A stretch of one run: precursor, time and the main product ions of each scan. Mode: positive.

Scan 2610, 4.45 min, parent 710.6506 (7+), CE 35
178.286 46
226.119 24
240.135 19
655.948 43
656.148 28
656.353 24
661.348 18
661.548 33
661.748 34
661.948 23
694.931 16
695.071 18
707.506 50
707.648 37
707.792 20
707.935 19
710.651 100
774.147 17
807.748 18
810.583 30
810.750 62
810.917 75
811.085 52
811.252 23
826.933 16
830.906 28
831.407 46
831.909 31

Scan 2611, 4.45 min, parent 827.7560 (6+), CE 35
178.285 100
183.149 16
213.087 15
226.119 34
240.134 29
244.129 24
656.360 11
774.148 27
774.394 17
798.421 15
810.750 24
810.920 12
816.247 12
819.686 14
820.927 17
822.417 17
823.085 18
825.257 14
825.424 27
825.761 18
829.260 14
829.425 25
830.906 23
831.406 25
831.907 24
832.414 15
936.481 12
1032.534 11

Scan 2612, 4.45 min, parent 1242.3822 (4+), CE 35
213.088 3
226.119 6
240.135 2
244.130 3
313.189 1
344.129 2
355.163 1
415.167 1
544.210 2
1101.912 1
1102.248 2
1215.632 2
1237.388 2
1237.640 4
1237.890 3
1238.147 1
1242.391 100
1466.287 2
1466.793 1
1525.800 1
1531.128 3
1531.462 6
1531.798 4
1532.132 3
1532.467 1
1660.820 2
1661.822 2
1662.825 2

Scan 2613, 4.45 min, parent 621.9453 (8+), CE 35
178.285 18
618.944 12
619.069 40
619.195 46
619.320 16
619.446 13
619.571 8
635.526 12
638.735 6
655.548 6
655.749 16
655.950 21
656.149 11
656.354 7
661.551 8
676.496 7
676.641 8
690.931 10
691.074 15
692.357 8
692.501 11
694.787 28
694.931 81
695.074 100
695.216 28
695.359 18
695.503 24
778.385 7

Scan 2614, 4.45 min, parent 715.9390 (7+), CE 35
226.119 5
240.135 3
663.755 4
663.955 8
664.155 5
664.356 5
669.353 5
669.554 7
669.755 6
669.955 4
713.083 6
713.226 6
713.368 8
713.511 9
713.654 6
713.797 6
713.938 4
715.942 100
784.156 3
817.255 8
817.424 12
817.590 13
817.757 10
817.925 7
818.090 3
830.909 9
831.410 8
831.911 5

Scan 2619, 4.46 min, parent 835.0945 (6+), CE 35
178.285 6
213.087 2
226.119 4
240.135 2
244.130 2
344.128 2
544.208 1
619.306 2
779.902 2
784.155 2
784.407 3
817.423 2
817.591 2
817.758 2
827.262 2
827.425 2
830.908 2
831.411 3
831.586 2
831.920 5
832.090 4
832.260 3
832.425 3
835.097 100
836.690 2
836.942 2
936.478 1
1007.193 2

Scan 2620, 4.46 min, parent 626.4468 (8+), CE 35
585.253 10
624.071 40
624.195 27
624.323 26
624.447 45
624.572 11
624.695 15
624.819 12
626.447 28
663.752 8
663.953 14
664.154 11
664.354 11
669.752 11
682.213 9
682.356 19
682.499 9
682.642 14
697.076 13
698.217 9
698.503 9
700.504 16
700.647 88
700.790 88
700.933 76
701.077 100
701.219 30
701.363 24

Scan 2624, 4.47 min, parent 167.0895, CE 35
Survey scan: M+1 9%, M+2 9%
79.054 3
84.960 9
94.073 3
104.058 22
121.084 100
167.090 2

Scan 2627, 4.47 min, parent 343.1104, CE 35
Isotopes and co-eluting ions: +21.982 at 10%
146.039 16
164.050 20
173.022 3
182.060 4
191.032 35
209.043 100
227.054 50
343.111 37

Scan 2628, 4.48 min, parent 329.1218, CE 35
88.066 3
98.984 16
117.064 2
166.056 5
168.072 5
179.059 4
195.054 13
203.114 3
213.065 6
219.109 4
221.125 18
237.120 4
239.136 49
248.108 14
266.118 100
284.129 64
311.112 6
329.122 31

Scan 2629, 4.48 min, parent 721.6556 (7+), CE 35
226.119 12
570.083 16
711.507 16
711.650 17
711.793 19
711.937 16
713.366 16
719.369 13
721.655 100
824.085 12
824.425 12
824.591 14
829.757 12
829.925 27
830.092 17
830.258 33
830.427 19
830.593 18
830.911 18
831.410 15
831.757 29
831.922 68
832.092 70
832.258 92
832.424 57
832.593 55
832.759 26
832.928 12

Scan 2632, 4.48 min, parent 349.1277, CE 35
72.071 4
88.066 2
106.077 3
117.064 4
170.067 23
179.039 2
188.030 4
195.054 7
197.049 100
213.065 4
215.060 59
233.071 2
239.135 19
241.131 5
248.107 3
259.094 2
266.118 61
268.114 6
284.128 31
286.076 4
293.101 12
295.096 5
304.087 6
311.111 10
313.107 2
329.122 71
331.117 8

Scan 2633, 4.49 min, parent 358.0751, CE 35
132.005 21
159.996 7
161.004 64
162.011 10
176.999 12
179.014 60
180.022 9
207.037 10
208.013 8
217.017 15
219.032 7
224.008 25
225.016 10
225.047 6
230.052 20
232.067 12
235.027 10
235.059 8
237.043 9
242.018 17
248.062 49
250.078 14
266.073 14
268.089 7
282.068 24
295.072 16
313.082 100
358.075 22

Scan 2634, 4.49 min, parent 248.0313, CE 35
56.942 3
59.068 5
72.937 20
84.965 5
88.066 14
90.948 12
106.077 2
112.987 2
113.964 8
130.997 7
131.974 3
133.013 13
133.989 3
144.001 67
159.996 77
162.012 100
178.007 20
180.022 41
188.994 3
191.033 2
196.017 3
203.038 56
207.005 7
209.043 2
225.016 46
225.043 6
243.026 2
248.032 26

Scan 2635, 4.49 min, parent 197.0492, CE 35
55.054 5
57.969 3
62.982 6
71.049 4
81.070 7
85.028 4
87.044 3
91.054 4
95.086 5
99.044 6
107.085 4
111.055 5
113.082 5
134.045 5
155.093 4
179.039 5
179.106 4
197.049 100

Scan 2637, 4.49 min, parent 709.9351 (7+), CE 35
178.289 6
226.119 5
240.135 4
655.749 10
655.949 7
656.150 5
661.148 5
661.348 7
661.547 8
661.748 5
661.948 6
694.930 5
707.221 8
707.364 8
707.508 10
707.649 11
707.793 7
709.936 100
774.149 5
810.249 7
810.417 12
810.584 18
810.752 14
810.917 13
811.085 10
830.906 12
831.407 11
831.910 5

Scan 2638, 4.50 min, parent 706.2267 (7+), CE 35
207.113 2
226.120 3
244.130 2
530.194 2
569.259 5
592.315 2
703.660 2
703.802 2
706.229 100
719.407 2
757.322 2
773.317 3
774.022 4
774.223 4
774.422 3
774.624 2
788.028 2
788.229 5
788.429 6
788.630 5
788.831 4
886.366 8
887.369 4
887.967 7
888.469 8
888.970 4
976.512 2
1105.554 2

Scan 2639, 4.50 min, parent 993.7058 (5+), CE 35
178.283 4
185.092 1
213.087 3
226.119 6
240.135 2
244.130 2
313.188 2
344.129 2
544.209 1
826.436 2
831.410 1
972.505 2
972.707 1
977.527 1
984.506 2
989.708 2
989.907 2
990.103 2
990.288 1
990.507 1
990.709 2
993.710 100
1031.868 2
1101.574 1
1101.907 2
1148.599 2
1148.844 2
1660.808 2

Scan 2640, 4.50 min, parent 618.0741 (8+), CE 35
569.258 23
570.261 6
618.074 100
657.023 13
657.190 15
657.358 11
675.870 10
676.038 17
676.205 12
676.372 9
689.648 9
689.791 21
689.935 42
690.078 34
690.221 24
690.364 19
706.881 16
707.049 21
707.216 13
707.383 10
764.235 6
774.019 9
774.219 9
788.226 9
788.427 12
788.628 7
887.965 11
888.466 10

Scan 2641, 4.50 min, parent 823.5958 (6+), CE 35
213.087 2
226.119 4
244.130 3
530.193 2
569.258 2
592.314 1
719.408 2
773.317 2
820.768 2
820.929 2
821.264 2
823.602 100
886.365 5
887.369 2
887.966 7
888.468 6
888.969 3
916.683 1
917.084 2
967.275 3
967.525 3
967.777 2
976.512 2
985.033 4
985.284 4
985.535 3
1105.553 3
1319.685 1

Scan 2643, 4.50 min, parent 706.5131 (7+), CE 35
178.282 5
207.113 3
226.119 5
244.129 4
569.257 8
703.512 4
706.512 100
719.405 4
756.813 3
757.319 3
773.314 5
774.019 4
774.220 6
774.420 6
784.825 4
788.227 9
788.427 9
788.628 8
788.828 5
811.043 3
811.444 3
886.363 13
887.365 6
887.964 10
888.364 3
888.465 13
888.967 6
1105.550 4

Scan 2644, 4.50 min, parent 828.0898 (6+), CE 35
178.279 3
178.289 5
183.149 2
213.087 2
226.119 4
240.135 3
619.306 2
773.645 2
773.898 3
774.398 2
810.750 2
819.434 2
819.689 2
820.756 2
822.411 2
824.923 2
825.086 2
825.257 3
825.757 3
828.092 100
830.907 5
831.410 3
831.907 2
907.473 2
907.806 3
935.979 2
936.478 3
1005.450 3

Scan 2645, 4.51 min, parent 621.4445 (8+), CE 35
178.279 17
178.289 22
585.253 11
608.191 9
618.819 11
618.943 28
619.068 41
619.193 41
619.317 31
619.442 10
655.547 10
655.747 18
655.948 17
656.353 9
661.346 11
661.548 12
676.494 14
676.636 14
676.923 9
690.931 12
692.355 13
694.643 13
694.787 45
694.929 100
695.072 71
695.216 53
695.359 45
695.502 10

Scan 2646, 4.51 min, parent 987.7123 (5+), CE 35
213.087 11
226.119 27
244.130 15
530.195 7
719.410 8
887.970 8
888.471 9
967.114 6
967.310 6
976.517 9
977.516 6
984.324 8
984.523 10
984.721 10
984.919 11
987.725 100
1105.558 10
1106.576 7
1145.357 6
1145.608 24
1145.858 33
1146.108 28
1146.358 17
1146.609 8
1313.047 6
1319.695 7
1774.937 7
1775.937 7

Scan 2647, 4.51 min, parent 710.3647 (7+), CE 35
226.119 10
655.546 9
655.749 14
655.949 19
656.149 14
656.353 11
661.148 9
661.348 18
661.548 9
661.749 12
661.950 9
695.073 8
707.363 14
707.505 13
707.649 26
707.792 11
707.937 15
710.365 100
773.897 9
810.417 17
810.583 27
810.751 29
810.918 28
811.084 15
811.252 10
830.906 21
831.406 21
831.908 13

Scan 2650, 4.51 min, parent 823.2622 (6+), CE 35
178.280 5
178.289 8
213.087 4
226.119 10
244.130 7
719.407 5
816.424 4
820.596 5
820.765 6
820.929 5
823.267 100
886.365 14
887.366 4
887.966 19
888.468 18
888.969 4
916.683 5
945.511 7
967.273 5
967.521 6
976.514 4
984.785 6
985.032 7
985.287 6
985.534 8
1013.303 4
1105.555 6
1319.686 5

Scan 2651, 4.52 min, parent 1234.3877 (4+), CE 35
178.282 7
209.092 5
213.087 8
226.119 20
244.130 12
530.193 6
1230.140 6
1230.390 7
1230.642 9
1230.893 7
1234.392 100
1410.730 5
1412.758 5
1413.091 6
1413.424 6
1456.772 6
1474.771 5
1521.461 7
1521.794 8
1526.791 5
1527.130 22
1527.466 35
1527.801 24
1528.134 15
1528.468 7
1538.819 5
1774.924 10
1775.926 12

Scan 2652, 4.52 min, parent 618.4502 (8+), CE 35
226.119 15
569.258 44
616.075 17
618.451 38
657.024 40
657.191 23
657.525 16
675.705 16
675.872 28
676.038 18
689.792 64
689.935 100
690.079 34
690.222 44
690.365 32
690.508 18
697.545 17
706.716 23
706.882 39
707.049 39
707.216 29
707.384 23
764.067 18
774.220 17
788.227 22
788.628 16
887.965 17
888.467 21

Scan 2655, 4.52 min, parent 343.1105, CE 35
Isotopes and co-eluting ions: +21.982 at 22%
146.039 16
164.050 20
173.022 3
182.061 4
191.033 35
209.043 100
227.054 53
232.059 2
343.111 39

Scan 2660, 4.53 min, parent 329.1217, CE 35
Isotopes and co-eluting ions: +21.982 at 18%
88.066 3
98.984 77
117.064 2
166.055 7
168.071 6
174.992 8
176.989 5
179.059 4
195.054 11
195.063 2
213.065 8
213.074 2
219.109 3
221.124 6
237.119 4
239.135 56
248.107 10
266.118 100
284.128 65
311.111 5
329.122 32

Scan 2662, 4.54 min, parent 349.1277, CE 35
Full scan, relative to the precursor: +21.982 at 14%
128.971 2
170.067 13
186.061 2
195.054 5
197.049 100
215.048 4
215.061 35
221.125 4
239.136 11
241.132 3
248.107 2
266.118 39
268.114 6
271.030 2
277.987 2
284.129 22
286.076 4
293.101 8
295.096 4
300.986 2
304.086 3
311.111 8
311.967 2
314.855 3
329.122 47
331.102 3
331.121 2
345.980 2

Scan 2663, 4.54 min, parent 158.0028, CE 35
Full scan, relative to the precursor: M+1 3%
56.965 7
59.068 6
60.986 9
63.002 2
70.065 3
78.997 59
84.044 2
84.081 2
87.044 3
97.007 100
97.991 3
106.992 84
111.039 4
112.076 7
125.003 70
158.003 3

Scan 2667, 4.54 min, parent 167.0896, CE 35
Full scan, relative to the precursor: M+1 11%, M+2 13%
56.965 4
79.054 3
84.960 31
94.073 3
102.970 5
104.058 21
108.053 2
121.084 100
167.090 2

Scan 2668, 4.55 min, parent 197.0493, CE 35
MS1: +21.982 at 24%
69.094 20
81.070 22
85.028 22
85.065 17
87.044 27
90.036 20
95.049 22
95.086 39
97.087 17
99.044 28
109.065 27
109.101 16
111.055 22
113.082 25
117.005 17
119.086 25
128.040 17
133.101 19
137.142 17
179.107 20
197.049 100

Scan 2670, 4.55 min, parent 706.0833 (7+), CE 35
226.119 3
244.129 2
530.194 2
569.258 5
592.312 2
699.653 2
703.941 2
706.086 100
757.320 2
773.315 3
773.818 2
774.019 4
774.220 4
774.421 4
774.621 2
785.026 3
788.025 3
788.226 4
788.428 6
788.627 6
788.827 2
848.455 2
886.363 8
887.368 4
887.966 8
888.466 8
888.968 4
1105.550 3

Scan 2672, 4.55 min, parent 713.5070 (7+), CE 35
226.118 10
661.149 9
666.146 11
666.347 17
710.647 20
710.791 32
710.933 17
711.078 14
711.220 28
711.365 9
713.507 100
779.646 19
779.895 17
780.147 22
780.398 19
780.647 10
793.409 11
811.579 9
814.248 12
814.415 49
814.582 62
814.750 46
814.916 41
815.083 20
815.249 15
830.905 26
831.406 28
832.683 9

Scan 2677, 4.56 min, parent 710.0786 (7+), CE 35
178.283 22
226.119 5
635.323 6
655.747 12
655.946 6
656.148 6
656.354 5
661.147 5
661.348 10
661.547 8
695.072 5
707.219 7
707.363 11
707.506 14
707.651 9
707.795 5
710.079 100
773.896 6
810.250 5
810.416 16
810.582 16
810.750 5
810.917 11
811.084 9
826.685 6
830.907 14
831.406 11
831.909 6

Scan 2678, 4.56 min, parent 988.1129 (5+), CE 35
213.087 4
226.119 6
244.129 4
887.966 2
963.303 1
967.304 3
967.501 2
976.506 2
979.101 2
984.311 3
984.511 2
984.712 5
985.116 3
988.115 100
1052.053 2
1052.552 2
1053.053 2
1105.550 2
1106.566 2
1121.831 1
1141.843 3
1145.344 2
1145.604 2
1145.847 9
1146.095 4
1146.348 2
1211.660 2
1775.919 1

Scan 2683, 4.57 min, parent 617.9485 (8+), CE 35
569.257 17
570.261 6
606.184 7
615.946 8
617.949 100
657.190 6
657.357 7
657.522 7
675.702 10
675.870 10
676.035 6
676.204 10
689.647 11
689.791 14
689.934 24
690.078 24
690.219 22
690.506 9
697.713 13
706.881 12
707.046 18
707.382 13
764.068 7
788.226 10
788.428 9
788.826 7
887.964 7
888.464 8

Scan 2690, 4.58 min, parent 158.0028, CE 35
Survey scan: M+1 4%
60.986 5
78.997 32
87.044 3
97.007 100
106.992 49
112.076 5
120.023 3
125.002 74
148.019 2
158.003 2

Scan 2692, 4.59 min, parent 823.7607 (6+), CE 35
178.279 5
178.289 9
213.087 3
226.119 7
244.129 4
278.695 3
288.438 3
410.189 3
592.309 3
620.520 3
657.396 3
784.906 3
791.165 3
811.249 6
816.427 4
820.271 3
823.762 100
886.363 5
887.961 10
888.459 6
913.071 3
916.875 4
945.757 4
968.022 4
985.275 6
985.783 6
1054.224 4
1319.673 3

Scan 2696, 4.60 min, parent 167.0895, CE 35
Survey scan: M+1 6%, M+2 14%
56.965 5
79.054 4
84.960 44
94.073 3
102.970 6
104.058 21
121.084 100
167.090 2

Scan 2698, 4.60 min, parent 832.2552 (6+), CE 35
178.283 2
213.087 3
226.119 4
240.135 2
244.129 2
585.256 2
751.888 2
775.640 3
779.646 3
779.898 3
780.149 2
780.399 3
810.248 2
814.755 2
819.762 2
824.759 3
825.427 2
826.581 2
828.920 2
829.086 2
829.254 4
829.586 2
832.258 100
915.807 3
936.475 3
959.145 2
1005.453 2
1039.526 2

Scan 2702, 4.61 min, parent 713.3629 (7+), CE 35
226.119 5
660.548 8
660.748 9
660.949 7
665.945 6
666.147 13
666.348 8
666.549 7
698.500 5
698.645 5
710.648 12
710.792 18
710.935 19
711.078 22
711.220 5
711.506 5
713.364 100
779.896 10
793.076 6
814.250 5
814.415 22
814.583 28
814.750 39
814.917 22
815.084 14
815.250 6
830.907 13
831.407 14

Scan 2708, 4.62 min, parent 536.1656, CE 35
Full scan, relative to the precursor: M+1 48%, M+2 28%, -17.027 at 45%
73.047 9
84.872 3
91.057 8
149.045 28
153.976 3
165.080 2
167.055 20
221.085 5
223.063 5
225.044 7
239.096 7
281.052 27
283.031 9
299.062 100
326.767 3
341.018 6
344.977 18
359.029 9
415.038 18
503.108 26
519.139 9
536.162 3

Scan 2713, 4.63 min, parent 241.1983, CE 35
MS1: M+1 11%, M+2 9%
55.054 3
59.031 3
75.026 81
77.042 3
81.070 5
93.037 100
95.086 3
115.057 6
199.997 3
213.167 7
241.199 35

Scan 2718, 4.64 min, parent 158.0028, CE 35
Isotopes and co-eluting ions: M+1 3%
60.986 10
63.002 3
78.997 54
87.044 2
95.085 3
97.007 100
106.992 94
112.076 5
125.003 64
130.008 2
158.003 3

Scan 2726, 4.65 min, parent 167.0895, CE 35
56.965 8
79.054 3
84.960 61
94.073 3
102.970 9
104.058 19
107.086 2
108.053 2
121.084 100
151.024 2
167.090 2

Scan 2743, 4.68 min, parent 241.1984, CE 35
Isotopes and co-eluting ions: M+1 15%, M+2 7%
55.004 2
55.054 3
67.054 5
73.928 3
75.026 72
81.070 3
93.037 100
95.086 5
110.142 3
115.057 7
119.052 3
121.101 3
141.040 3
147.137 3
168.946 3
199.997 8
213.167 8
237.733 3
241.199 35

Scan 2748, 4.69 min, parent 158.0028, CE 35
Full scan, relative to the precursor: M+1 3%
60.986 9
63.002 3
70.065 3
78.997 56
84.044 2
87.044 2
95.085 2
97.008 100
106.992 88
112.076 7
125.003 68
158.003 3

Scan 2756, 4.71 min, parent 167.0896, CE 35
56.965 7
79.054 4
84.960 66
93.070 2
94.073 3
102.970 10
104.057 21
107.085 3
108.052 2
121.084 100
132.052 3
149.045 2
167.090 2

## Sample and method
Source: Homo sapiens
Acquired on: Thermo Orbitrap Fusion Lumos Tribrid
Material: pre-infusion CD19 CAR-T cells
Clinical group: leukemia
Method: reversed-phase positive mode
Sample: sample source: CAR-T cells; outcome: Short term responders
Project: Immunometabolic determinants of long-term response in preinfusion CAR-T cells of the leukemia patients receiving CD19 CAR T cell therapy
